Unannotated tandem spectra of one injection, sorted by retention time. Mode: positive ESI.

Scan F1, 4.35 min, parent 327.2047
108.084;139 | 136.074;194 | 165.138;149 | 180.177;201 | 214.119;1000 | 215.125;153 | 216.125;312 | 233.137;212 | 258.029;271 | 269.024;156 | 271.165;142 | 288.149;160 | 302.094;170 | 306.105;191

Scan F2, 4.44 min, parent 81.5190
79.018;1000 | 79.886;92

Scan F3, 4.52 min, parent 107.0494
96.024;99 | 107.051;1000

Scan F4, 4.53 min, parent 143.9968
84.963;683 | 85.075;606 | 98.987;423 | 102.973;558 | 104.007;500 | 115.143;48 | 121.965;1000 | 122.018;558 | 125.988;490

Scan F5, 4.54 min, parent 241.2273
129.055;1000 | 136.073;500 | 139.981;953 | 162.996;844 | 179.000;640 | 181.046;844 | 199.009;515 | 200.082;687 | 201.972;750 | 205.107;594 | 206.102;515 | 211.090;640 | 218.958;656 | 223.046;844

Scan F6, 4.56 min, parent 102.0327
79.016;935 | 83.976;104 | 84.080;92 | 84.959;143 | 88.022;1000 | 88.044;53 | 89.020;94 | 91.027;131 | 97.029;285 | 99.026;82 | 100.032;107 | 102.033;109

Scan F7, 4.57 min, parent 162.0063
84.958;350 | 97.990;292 | 98.985;542 | 116.975;317 | 118.057;325 | 125.986;425 | 139.983;1000 | 143.999;258 | 144.082;358 | 162.009;925

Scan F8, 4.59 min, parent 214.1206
84.958;380 | 101.003;248 | 125.987;1000 | 141.056;270 | 143.999;277 | 159.010;321 | 165.997;314 | 169.062;248 | 192.999;409 | 193.109;503 | 198.075;438 | 199.000;277 | 214.119;547

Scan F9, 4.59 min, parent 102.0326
79.015;637 | 82.015;189 | 84.959;204 | 88.022;1000 | 90.893;162 | 97.026;479 | 99.923;104 | 100.029;168 | 100.064;37

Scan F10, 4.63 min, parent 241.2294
95.049;384 | 129.096;283 | 136.097;374 | 159.970;167 | 160.990;283 | 180.140;273 | 195.944;207 | 197.009;288 | 201.767;25 | 209.064;162 | 217.960;273 | 227.997;384 | 241.229;1000

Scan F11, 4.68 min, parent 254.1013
98.989;523 | 162.989;733 | 163.144;476 | 167.933;500 | 170.023;465 | 173.103;628 | 186.116;476 | 213.013;453 | 213.089;546 | 214.006;651 | 214.125;895 | 217.083;500 | 238.892;721 | 239.152;1000

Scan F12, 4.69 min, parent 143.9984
84.959;459 | 98.993;824 | 116.962;540 | 120.978;432 | 122.016;1000 | 124.048;851 | 143.998;810

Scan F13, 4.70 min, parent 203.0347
101.949;404 | 143.996;1000 | 149.063;616 | 151.980;424 | 156.992;354 | 160.993;606 | 161.978;465 | 162.012;788 | 162.995;444 | 175.119;394 | 177.980;626 | 179.000;515 | 180.020;950 | 181.062;404

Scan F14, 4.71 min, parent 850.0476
196.108;432 | 261.143;576 | 407.706;432 | 423.415;458 | 523.960;500 | 556.760;424 | 635.968;534 | 640.705;483 | 693.954;381 | 738.398;466 | 803.546;491 | 807.999;1000 | 846.417;441 | 850.059;576

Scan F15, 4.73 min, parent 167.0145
84.958;695 | 107.025;273 | 108.062;214 | 108.940;240 | 124.086;1000 | 125.071;247 | 125.984;247 | 126.040;377 | 131.067;331 | 142.982;487 | 144.002;292 | 149.080;234 | 149.967;506 | 151.009;312

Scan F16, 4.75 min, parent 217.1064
93.004;190 | 97.989;123 | 98.993;178 | 101.061;290 | 135.923;130 | 136.933;130 | 158.120;178 | 159.089;152 | 175.980;227 | 176.960;216 | 193.011;112 | 193.995;175 | 194.112;156 | 217.108;1000

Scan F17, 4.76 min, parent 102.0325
79.019;319 | 84.960;451 | 85.061;469 | 88.021;1000 | 97.031;540 | 100.090;301

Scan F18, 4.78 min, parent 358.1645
160.060;122 | 165.016;97 | 166.108;181 | 219.005;93 | 239.119;88 | 245.078;1000 | 246.086;364 | 282.933;113 | 284.292;152 | 298.872;113 | 301.159;86 | 329.123;134 | 334.039;100 | 356.182;88

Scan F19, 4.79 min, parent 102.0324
79.017;1000 | 88.024;622 | 88.990;100 | 89.026;306 | 89.094;150 | 97.011;72 | 97.028;539 | 99.851;67

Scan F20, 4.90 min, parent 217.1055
97.991;166 | 115.984;186 | 115.999;156 | 130.969;186 | 141.058;166 | 144.996;153 | 158.082;230 | 158.117;153 | 188.925;136 | 197.092;156 | 201.062;230 | 205.113;176 | 215.049;139 | 217.105;1000

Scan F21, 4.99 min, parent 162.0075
80.942;800 | 101.948;631 | 104.006;831 | 125.986;677 | 135.082;569 | 137.982;508 | 139.049;877 | 139.980;1000 | 144.087;185 | 162.005;692

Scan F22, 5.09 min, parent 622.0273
225.015;492 | 240.017;451 | 252.935;467 | 293.312;451 | 374.858;402 | 394.956;492 | 411.411;410 | 456.851;492 | 478.994;402 | 482.529;426 | 548.729;443 | 571.478;402 | 573.143;606 | 622.028;1000

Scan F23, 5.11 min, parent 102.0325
79.018;467 | 84.958;279 | 88.024;1000 | 90.017;339 | 91.099;85 | 97.024;267 | 100.034;249

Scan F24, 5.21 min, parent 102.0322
79.018;235 | 88.021;1000 | 97.026;648 | 99.887;112 | 100.022;251

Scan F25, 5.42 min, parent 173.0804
88.014;467 | 112.866;707 | 113.942;620 | 114.093;848 | 116.012;1000 | 131.927;587 | 145.128;424 | 147.036;620 | 149.943;511 | 154.029;783 | 154.991;543 | 168.049;663 | 170.057;674 | 173.078;543

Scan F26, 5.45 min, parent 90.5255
79.017;1000 | 87.005;376 | 88.022;940 | 89.017;521

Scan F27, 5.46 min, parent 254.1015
98.984;294 | 109.102;300 | 134.045;371 | 166.968;353 | 172.100;1000 | 195.000;306 | 195.102;312 | 200.077;388 | 212.034;300 | 214.010;276 | 214.118;341 | 219.127;382 | 230.979;318 | 241.126;394

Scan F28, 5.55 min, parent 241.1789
85.101;154 | 125.026;143 | 129.053;131 | 152.950;174 | 157.001;143 | 172.093;182 | 179.002;232 | 180.904;147 | 183.136;243 | 184.213;116 | 200.954;174 | 210.132;197 | 237.104;189 | 241.178;1000

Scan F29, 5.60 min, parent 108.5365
87.007;1000 | 97.031;854 | 97.991;439 | 100.128;415

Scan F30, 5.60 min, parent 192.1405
86.076;353 | 105.966;340 | 119.049;647 | 125.964;294 | 141.981;294 | 147.057;366 | 151.963;294 | 151.988;340 | 152.950;327 | 157.002;359 | 167.977;562 | 169.992;340 | 175.098;412 | 192.142;1000

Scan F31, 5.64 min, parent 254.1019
97.064;883 | 163.002;660 | 172.098;862 | 173.107;489 | 182.083;532 | 183.114;500 | 184.154;511 | 194.079;670 | 195.105;638 | 214.117;596 | 215.230;585 | 236.025;606 | 239.141;1000 | 254.099;958

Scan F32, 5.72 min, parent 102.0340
79.017;568 | 80.014;168 | 84.958;346 | 88.022;1000 | 89.026;150 | 97.028;179 | 100.028;207

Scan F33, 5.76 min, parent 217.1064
97.993;197 | 111.126;172 | 131.975;120 | 135.009;172 | 157.887;60 | 158.020;169 | 162.100;215 | 171.971;166 | 172.182;127 | 176.958;95 | 198.101;204 | 200.043;172 | 205.068;194 | 217.106;1000

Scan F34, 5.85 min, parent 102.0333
79.019;558 | 84.959;234 | 88.023;1000 | 88.096;94 | 91.028;263 | 93.123;201 | 97.029;475 | 100.036;180

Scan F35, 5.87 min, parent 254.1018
116.009;534 | 141.988;517 | 149.146;568 | 172.098;1000 | 175.040;483 | 179.141;593 | 179.184;449 | 186.116;500 | 192.095;585 | 211.140;458 | 212.013;407 | 214.120;441 | 215.087;466 | 228.977;568

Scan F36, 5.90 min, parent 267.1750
98.984;1000 | 124.088;391 | 151.153;391 | 155.045;834 | 185.130;391 | 186.109;398 | 209.016;376 | 215.028;376 | 221.150;549 | 225.969;444 | 232.974;639 | 257.127;474 | 261.109;346 | 267.173;376

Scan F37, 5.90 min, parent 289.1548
90.973;565 | 143.025;554 | 145.101;446 | 219.179;533 | 223.120;674 | 227.058;468 | 233.101;837 | 235.045;1000 | 246.989;576 | 249.071;565 | 249.100;587 | 265.065;544 | 267.027;500 | 289.159;424

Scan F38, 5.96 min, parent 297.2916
163.149;242 | 182.072;233 | 198.891;188 | 224.072;170 | 234.062;215 | 239.240;175 | 254.289;224 | 257.248;197 | 258.241;184 | 261.077;229 | 269.839;161 | 275.258;184 | 287.105;148 | 297.292;1000

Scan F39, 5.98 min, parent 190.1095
97.991;1000 | 115.075;536 | 130.083;464 | 131.087;418 | 139.984;545 | 140.978;427 | 148.092;518 | 149.024;482 | 149.082;482 | 149.977;455 | 165.980;382 | 166.006;409 | 167.982;491 | 172.960;664

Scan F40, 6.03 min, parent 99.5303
87.004;857 | 88.027;766 | 88.517;636 | 89.419;65 | 90.522;1000 | 92.318;273 | 92.483;390 | 97.027;597 | 97.527;805 | 99.529;792

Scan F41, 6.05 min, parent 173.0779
114.088;1000 | 126.984;681 | 132.081;426 | 140.033;681 | 144.075;383 | 147.043;638 | 154.972;404 | 163.050;53 | 173.078;776

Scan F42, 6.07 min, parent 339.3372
115.131;206 | 170.090;187 | 197.173;179 | 212.238;179 | 213.189;175 | 237.967;147 | 277.289;155 | 292.309;155 | 296.289;190 | 311.310;250 | 315.909;190 | 325.149;210 | 337.324;187 | 339.339;1000

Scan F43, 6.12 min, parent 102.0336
79.017;1000 | 80.014;319 | 88.023;910 | 90.097;174 | 91.026;465 | 91.933;69 | 97.031;375 | 100.035;535

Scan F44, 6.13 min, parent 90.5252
78.923;87 | 79.000;173 | 79.016;207 | 79.064;94 | 81.995;168 | 86.938;33 | 87.964;135 | 88.022;1000 | 88.068;77

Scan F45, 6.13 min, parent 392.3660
114.097;208 | 164.106;190 | 164.934;208 | 168.038;201 | 180.207;182 | 214.056;172 | 235.018;201 | 312.917;201 | 322.921;168 | 349.353;325 | 350.365;296 | 352.224;234 | 376.340;245 | 392.364;1000

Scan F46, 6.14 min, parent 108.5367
81.927;93 | 97.025;1000 | 100.015;926 | 102.119;93 | 106.887;370

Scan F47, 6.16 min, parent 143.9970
84.956;377 | 101.983;297 | 115.977;203 | 121.967;1000 | 124.862;72 | 125.985;333 | 131.970;406 | 134.033;348 | 143.997;355

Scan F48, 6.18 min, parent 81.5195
79.016;1000 | 79.522;583

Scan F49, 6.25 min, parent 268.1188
86.048;455 | 95.086;598 | 131.974;348 | 151.148;420 | 155.051;1000 | 172.096;447 | 185.021;322 | 186.117;857 | 188.939;428 | 195.127;491 | 212.242;411 | 221.153;518 | 224.245;518 | 266.037;455

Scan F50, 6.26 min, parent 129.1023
100.028;263 | 129.103;1000

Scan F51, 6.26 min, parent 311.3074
102.067;233 | 114.067;320 | 142.944;360 | 194.858;238 | 204.911;244 | 210.046;308 | 253.246;244 | 254.200;250 | 272.947;279 | 277.227;256 | 278.905;244 | 283.127;267 | 295.118;256 | 311.303;1000

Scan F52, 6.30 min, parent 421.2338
113.081;400 | 155.144;352 | 196.208;359 | 206.934;297 | 222.023;365 | 255.078;310 | 257.210;386 | 285.178;310 | 321.319;490 | 332.312;331 | 362.367;303 | 371.070;310 | 379.369;441 | 421.234;1000

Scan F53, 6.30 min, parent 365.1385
95.084;277 | 136.076;283 | 139.009;361 | 151.111;253 | 218.121;319 | 224.051;331 | 236.908;283 | 243.108;301 | 254.104;337 | 265.026;283 | 289.979;259 | 305.967;241 | 306.218;259 | 365.140;1000

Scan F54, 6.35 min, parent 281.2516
95.082;585 | 97.099;677 | 154.155;538 | 157.119;600 | 162.992;662 | 170.101;569 | 194.902;615 | 235.966;446 | 236.920;508 | 238.100;569 | 257.044;662 | 263.947;1000 | 263.998;231 | 281.255;600

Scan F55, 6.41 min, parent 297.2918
140.073;608 | 141.103;608 | 151.109;494 | 164.029;506 | 177.116;848 | 181.051;506 | 218.952;734 | 238.106;570 | 253.015;545 | 257.254;1000 | 271.162;532 | 275.145;861 | 280.101;519 | 285.077;722

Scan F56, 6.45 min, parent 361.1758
84.077;283 | 191.142;251 | 201.857;308 | 228.140;289 | 236.935;447 | 242.104;409 | 273.061;371 | 283.277;258 | 286.185;308 | 301.142;1000 | 301.176;277 | 302.158;635 | 319.989;321 | 359.261;302

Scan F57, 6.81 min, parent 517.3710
128.088;136 | 133.091;108 | 138.033;129 | 193.099;179 | 227.154;111 | 257.140;96 | 272.123;113 | 289.932;151 | 295.186;104 | 317.193;132 | 379.214;104 | 443.192;136 | 482.155;111 | 517.372;1000

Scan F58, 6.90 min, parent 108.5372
86.508;1000 | 88.775;416 | 98.511;500 | 99.031;139

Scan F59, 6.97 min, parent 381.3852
111.044;367 | 180.169;428 | 230.975;292 | 242.148;388 | 256.968;408 | 266.258;272 | 295.203;292 | 311.245;340 | 320.328;435 | 322.127;292 | 345.277;299 | 379.377;306 | 379.420;367 | 381.387;1000

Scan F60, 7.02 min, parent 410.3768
115.078;568 | 164.919;547 | 178.107;568 | 209.197;642 | 277.916;558 | 295.979;537 | 335.182;737 | 348.325;579 | 365.242;537 | 370.868;537 | 371.167;579 | 376.325;821 | 393.360;558 | 410.373;1000

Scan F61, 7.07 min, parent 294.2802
106.073;234 | 123.045;278 | 143.043;211 | 144.050;254 | 144.970;230 | 176.968;201 | 196.203;416 | 219.100;239 | 231.084;273 | 235.140;206 | 241.913;225 | 271.930;330 | 292.263;263 | 294.280;1000

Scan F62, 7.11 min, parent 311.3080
101.059;662 | 109.101;606 | 151.109;803 | 164.922;747 | 197.062;662 | 223.162;690 | 248.921;662 | 257.147;578 | 266.933;676 | 267.005;732 | 275.954;591 | 281.934;732 | 309.284;972 | 311.312;1000

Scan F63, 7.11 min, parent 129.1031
129.102;1000 | 129.270;305

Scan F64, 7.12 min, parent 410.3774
133.098;280 | 144.145;302 | 164.111;307 | 191.178;204 | 207.183;240 | 209.070;240 | 280.228;240 | 338.337;258 | 371.162;258 | 376.323;302 | 387.185;222 | 407.800;258 | 408.302;200 | 410.376;1000

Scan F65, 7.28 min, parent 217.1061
145.070;221 | 158.082;254 | 161.114;177 | 174.105;287 | 175.103;88 | 176.976;232 | 191.019;221 | 194.966;249 | 217.108;1000

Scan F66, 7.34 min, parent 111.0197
97.005;211 | 99.905;73 | 100.011;1000 | 105.084;431 | 107.010;333 | 108.940;171 | 111.023;301

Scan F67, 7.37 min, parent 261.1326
128.044;211 | 143.997;260 | 156.076;229 | 177.055;22 | 179.152;225 | 185.111;234 | 202.120;278 | 219.945;53 | 220.943;115 | 243.118;189 | 245.810;101 | 258.945;207 | 261.131;1000

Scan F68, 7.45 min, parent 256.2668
115.076;688 | 122.110;625 | 133.087;725 | 139.984;575 | 190.015;650 | 190.188;600 | 196.962;587 | 197.135;600 | 203.869;612 | 206.966;600 | 213.153;725 | 219.209;650 | 239.151;1000 | 256.265;575

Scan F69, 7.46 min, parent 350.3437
95.085;157 | 158.996;130 | 189.169;167 | 196.215;161 | 233.063;161 | 236.958;133 | 238.868;148 | 292.263;154 | 304.270;130 | 307.316;161 | 311.256;130 | 321.317;148 | 322.307;130 | 350.343;1000

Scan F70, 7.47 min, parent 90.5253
77.341;35 | 88.024;1000

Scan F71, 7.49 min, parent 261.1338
100.085;227 | 113.059;105 | 176.002;227 | 179.991;221 | 192.942;249 | 204.178;287 | 220.870;182 | 220.997;282 | 222.893;260 | 235.207;232 | 238.991;232 | 243.221;88 | 259.125;138 | 261.134;1000

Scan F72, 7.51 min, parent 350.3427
105.064;189 | 148.087;189 | 176.992;341 | 181.070;249 | 206.146;277 | 210.191;235 | 222.225;258 | 237.187;180 | 244.879;147 | 288.209;180 | 293.263;217 | 311.179;184 | 344.939;281 | 350.348;1000

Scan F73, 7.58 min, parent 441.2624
114.085;412 | 114.902;404 | 167.039;419 | 207.185;434 | 263.333;500 | 334.326;302 | 370.193;323 | 376.319;353 | 393.370;294 | 431.140;360 | 439.324;375 | 439.374;360 | 439.532;353 | 441.262;1000

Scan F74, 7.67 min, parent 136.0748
117.980;110 | 136.073;1000

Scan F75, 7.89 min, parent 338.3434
100.070;759 | 123.114;835 | 128.105;658 | 167.137;671 | 181.158;709 | 183.206;658 | 191.181;696 | 203.908;798 | 210.222;759 | 219.210;1000 | 257.258;949 | 282.098;709 | 299.162;975 | 303.323;747

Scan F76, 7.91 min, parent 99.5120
79.771;71 | 85.505;71 | 93.341;514 | 97.009;1000 | 99.513;786

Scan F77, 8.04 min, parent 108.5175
98.014;1000 | 100.510;962

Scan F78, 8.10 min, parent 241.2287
76.915;22 | 85.100;247 | 90.974;176 | 113.132;40 | 127.147;185 | 130.108;260 | 140.902;198 | 157.096;101 | 172.099;251 | 177.094;167 | 184.888;123 | 199.230;234 | 200.109;150 | 241.232;1000

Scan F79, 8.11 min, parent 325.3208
101.067;263 | 113.132;242 | 125.057;188 | 156.173;306 | 158.965;387 | 194.949;231 | 212.082;210 | 227.171;242 | 237.088;231 | 237.128;188 | 282.261;188 | 282.304;280 | 323.309;446 | 325.324;1000

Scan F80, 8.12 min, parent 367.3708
96.921;381 | 111.115;551 | 162.908;365 | 186.924;432 | 195.079;407 | 254.094;365 | 281.253;407 | 293.146;381 | 320.267;407 | 320.327;508 | 350.344;432 | 365.275;424 | 365.412;432 | 367.369;1000

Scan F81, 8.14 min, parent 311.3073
109.102;177 | 163.129;618 | 175.121;520 | 194.048;363 | 206.139;451 | 215.200;480 | 233.198;588 | 247.242;755 | 252.171;422 | 254.142;167 | 271.268;627 | 294.240;549 | 309.087;412 | 311.312;1000

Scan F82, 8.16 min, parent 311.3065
90.977;729 | 97.062;198 | 103.078;542 | 133.082;531 | 151.140;573 | 162.903;375 | 187.069;688 | 219.044;365 | 227.210;490 | 243.942;250 | 267.115;323 | 271.273;323 | 272.159;677 | 311.303;1000

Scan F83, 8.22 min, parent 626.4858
133.088;521 | 177.113;649 | 183.208;670 | 239.095;627 | 242.848;564 | 245.149;532 | 301.262;532 | 352.806;479 | 387.783;489 | 452.773;564 | 482.181;489 | 494.403;532 | 580.261;489 | 624.260;1000

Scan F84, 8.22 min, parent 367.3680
165.092;198 | 172.101;198 | 175.142;202 | 185.898;223 | 197.073;174 | 198.174;271 | 199.191;174 | 224.250;178 | 254.133;186 | 265.065;170 | 301.124;186 | 305.317;215 | 365.274;227 | 367.370;1000

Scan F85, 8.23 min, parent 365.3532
107.084;550 | 121.103;477 | 137.133;468 | 139.145;514 | 150.133;477 | 252.266;633 | 256.124;468 | 256.302;514 | 265.146;459 | 307.110;486 | 323.202;504 | 348.339;486 | 350.333;486 | 365.354;1000

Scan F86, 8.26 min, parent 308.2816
82.941;1000 | 90.980;680 | 125.987;629 | 126.982;474 | 127.147;629 | 183.152;598 | 224.076;516 | 226.812;412 | 236.116;587 | 237.153;433 | 250.149;629 | 253.940;577 | 289.164;505 | 308.277;474

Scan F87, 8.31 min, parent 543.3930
102.067;928 | 162.067;870 | 178.134;754 | 179.128;623 | 184.071;899 | 196.083;1000 | 202.961;783 | 226.956;826 | 307.182;667 | 407.325;667 | 418.301;899 | 456.250;609 | 529.382;652 | 541.467;754

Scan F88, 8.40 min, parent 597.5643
113.062;167 | 114.924;181 | 115.056;172 | 124.938;175 | 127.165;187 | 137.082;161 | 219.180;327 | 221.141;202 | 236.247;193 | 311.252;178 | 327.278;190 | 579.454;190 | 595.920;222 | 597.566;1000

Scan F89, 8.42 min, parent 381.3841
124.115;492 | 233.165;492 | 239.123;392 | 261.253;400 | 276.327;367 | 278.165;425 | 301.846;367 | 322.306;425 | 323.317;367 | 336.326;750 | 338.341;650 | 364.140;617 | 379.371;450 | 381.390;1000

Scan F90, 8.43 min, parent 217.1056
80.949;180 | 90.979;245 | 133.105;199 | 133.974;168 | 136.074;115 | 147.053;189 | 157.076;50 | 160.081;205 | 173.101;149 | 176.117;158 | 186.140;149 | 189.073;106 | 199.110;177 | 217.107;1000

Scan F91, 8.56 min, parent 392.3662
82.945;464 | 107.967;455 | 149.024;636 | 155.122;545 | 164.108;473 | 177.122;473 | 222.886;727 | 224.083;691 | 349.364;500 | 350.138;473 | 350.316;591 | 351.393;1000 | 367.281;527 | 390.337;764

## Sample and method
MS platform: maXis
Run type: blank
Method: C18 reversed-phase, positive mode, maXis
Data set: Skin of the Hadza - C18-LC-MS/MS Positive Polarity
